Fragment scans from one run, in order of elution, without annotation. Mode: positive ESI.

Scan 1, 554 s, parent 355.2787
129.066:10 193.068:10 213.133:10 222.035:3 229.141:10 353.183:8 353.290:6 355.281:100

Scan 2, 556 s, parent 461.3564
187.087:18 446.344:4 461.352:100

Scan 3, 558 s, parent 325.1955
93.072:21 123.082:5 154.057:7 196.165:15 269.758:5 273.279:6 279.908:20 289.103:15 289.181:12 307.164:4 321.077:9 325.194:100

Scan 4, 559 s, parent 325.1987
93.064:11 96.072:16 138.976:7 225.074:7 233.903:10 279.236:9 323.190:10 323.301:29 323.339:13 325.196:100

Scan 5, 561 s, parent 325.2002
161.105:74 171.086:75 269.137:68 306.172:56 323.221:54 323.305:100

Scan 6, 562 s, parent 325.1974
151.111:12 157.099:17 183.103:12 191.138:10 227.184:9 251.034:10 261.898:17 270.135:9 305.244:17 309.227:10 323.189:16 323.310:18 325.198:100

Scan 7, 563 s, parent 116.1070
116.075:13 116.110:100

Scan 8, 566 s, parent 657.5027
113.099:6 192.137:7 265.150:5 283.262:7 284.261:5 295.262:5 303.229:5 309.278:6 324.300:5 355.283:8 365.129:8 377.231:6 489.287:5 567.295:5 615.456:5 624.355:6 655.412:8 657.508:100

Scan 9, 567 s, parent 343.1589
105.037:24 106.035:14 163.077:100 164.088:19 171.101:17 199.111:13 262.122:5 311.261:13 324.212:10 327.199:19

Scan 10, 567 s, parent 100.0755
99.506:46 100.079:100 100.108:17

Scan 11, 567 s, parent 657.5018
113.127:10 117.087:8 145.034:11 209.158:8 233.174:9 279.236:10 283.258:8 310.157:8 317.211:7 318.135:10 319.229:9 327.203:9 339.305:8 341.302:11 365.136:10 655.370:8 655.497:27 657.500:100

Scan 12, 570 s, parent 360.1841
105.018:12 105.035:14 163.077:100 164.076:22 165.123:14 166.167:7 166.810:5 171.042:5 229.116:13 343.148:10

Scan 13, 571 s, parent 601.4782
125.101:47 137.096:36 164.158:28 171.119:50 207.223:33 260.990:35 261.120:36 287.088:41 299.250:29 313.251:37 317.143:37 320.235:30 333.282:48 335.261:38 365.141:79 387.280:30 599.413:42 599.470:100

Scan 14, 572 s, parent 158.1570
130.126:100 139.118:23 155.065:37

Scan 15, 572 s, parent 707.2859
95.087:5 99.078:9 100.084:6 117.092:6 131.111:5 159.141:6 175.135:9 233.172:12 243.102:7 291.210:9 300.230:5 337.112:8 365.137:100 366.133:14 366.149:14 367.099:6 413.374:6 657.485:6

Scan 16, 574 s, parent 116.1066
116.034:11 116.067:5 116.074:8 116.107:100

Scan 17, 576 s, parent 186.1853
88.074:100 114.950:71 161.951:55 181.961:50

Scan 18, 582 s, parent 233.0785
142.175:2 233.081:100

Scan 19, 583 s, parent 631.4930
161.131:19 266.276:19 283.265:100 284.131:20 297.277:25 298.281:22 324.225:16 335.188:19 336.267:20 338.269:17 349.248:17 473.339:19 488.342:19 515.410:18 543.396:60 544.403:28 613.460:18 631.489:82

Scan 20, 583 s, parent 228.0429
85.060:21 160.088:12 200.156:13 209.156:14 228.045:100

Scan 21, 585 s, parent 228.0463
106.031:15 212.049:10 228.045:100

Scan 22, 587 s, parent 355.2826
311.166:12 353.266:12 355.287:100

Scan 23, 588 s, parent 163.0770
105.015:19 105.032:20 163.076:100

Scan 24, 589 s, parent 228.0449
105.036:17 109.102:23 128.115:17 163.950:16 169.124:12 185.996:13 192.783:4 200.024:16 209.156:15 228.044:100

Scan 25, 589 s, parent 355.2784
172.085:7 181.119:10 198.045:2 261.144:7 316.754:3 353.177:9 353.263:9 355.283:100

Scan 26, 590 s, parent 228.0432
95.073:13 109.102:20 174.134:7 178.990:6 188.911:14 191.108:17 228.047:100

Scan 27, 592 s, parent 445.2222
185.124:30 233.064:25 255.157:27 283.169:27 315.103:70 317.010:22 334.119:75 337.003:31 337.070:27 343.149:22 371.162:25 389.152:37 405.024:33 407.282:25 425.149:43 427.389:41 443.273:20 443.341:100

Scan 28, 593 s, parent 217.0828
175.129:100 186.126:19

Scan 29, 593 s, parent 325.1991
247.040:7 261.883:4 322.854:5 325.198:100

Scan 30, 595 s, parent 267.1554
123.116:52 201.022:98 249.162:98 265.147:100

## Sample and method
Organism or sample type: Homo sapiens
Acquired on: maXis
Extract: 80% methanol
Material: skin swab
Clinical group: deceased
Treatment: decomposition of donor body outdoors
Method: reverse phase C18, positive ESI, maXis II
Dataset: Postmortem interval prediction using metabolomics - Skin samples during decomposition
